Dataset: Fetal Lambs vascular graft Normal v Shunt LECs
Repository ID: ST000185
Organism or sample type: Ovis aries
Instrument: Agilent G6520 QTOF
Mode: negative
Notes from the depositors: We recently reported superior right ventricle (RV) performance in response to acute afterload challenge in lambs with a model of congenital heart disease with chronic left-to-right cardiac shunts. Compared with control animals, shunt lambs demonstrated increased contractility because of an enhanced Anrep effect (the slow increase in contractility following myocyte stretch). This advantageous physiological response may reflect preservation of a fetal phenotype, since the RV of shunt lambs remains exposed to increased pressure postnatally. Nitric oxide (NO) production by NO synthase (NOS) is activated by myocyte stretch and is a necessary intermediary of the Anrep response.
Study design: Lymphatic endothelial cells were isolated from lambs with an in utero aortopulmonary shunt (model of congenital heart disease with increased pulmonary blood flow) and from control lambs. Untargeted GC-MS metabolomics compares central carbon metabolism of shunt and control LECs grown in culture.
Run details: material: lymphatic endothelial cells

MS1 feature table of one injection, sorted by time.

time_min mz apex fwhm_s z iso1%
23.09 254.947 1.2e3 24 - -
23.11 265.035 1.3e3 18 - -
23.11 172.829 1.0e3 30 - -
23.11 442.860 8.7e2 25 - -
23.17 252.905 1.5e3 18 - -
23.17 274.880 1.5e3 28 - -
23.17 406.860 9.1e2 10 - -
23.17 191.004 8.8e2 36 - -
23.19 276.946 1.6e3 52 - -
23.22 134.964 1.9e3 29 - -
23.22 196.884 1.4e3 9 - -
23.22 236.996 1.3e3 15 - -
23.22 253.023 9.4e2 19 - -
23.24 235.019 2.1e3 7 - -
23.24 244.967 1.6e3 8 - -
23.24 415.866 9.9e2 38 - -
23.26 212.941 1.1e3 17 - -
23.26 227.200 8.8e2 23 - -
23.27 518.848 1.6e3 91 - -
23.29 440.863 2.0e3 100 - -
23.29 500.851 1.2e3 20 - -
23.32 196.879 1.5e3 19 - -
23.34 338.895 1.9e3 23 - -
23.34 201.026 1.5e3 8 - -
23.36 436.862 1.6e3 16 - -
23.36 251.016 9.1e2 17 - -
23.37 282.251 1.2e3 47 - -
23.39 223.023 1.5e3 31 - -
23.41 198.999 1.5e3 19 - -
23.42 205.013 1.1e3 7 - -
23.42 982.300 1.1e3 12 - -
23.42 122.967 1.1e3 23 - -
23.42 199.170 1.1e3 57 - -
23.46 233.037 1.1e3 7 - -
23.46 498.875 9.1e2 32 - -
23.47 252.906 1.4e3 17 - -
23.47 318.899 9.6e2 11 - -
23.47 325.181 9.0e2 11 - -
23.49 414.860 2.3e3 31 - -
23.49 193.027 1.8e3 16 - -
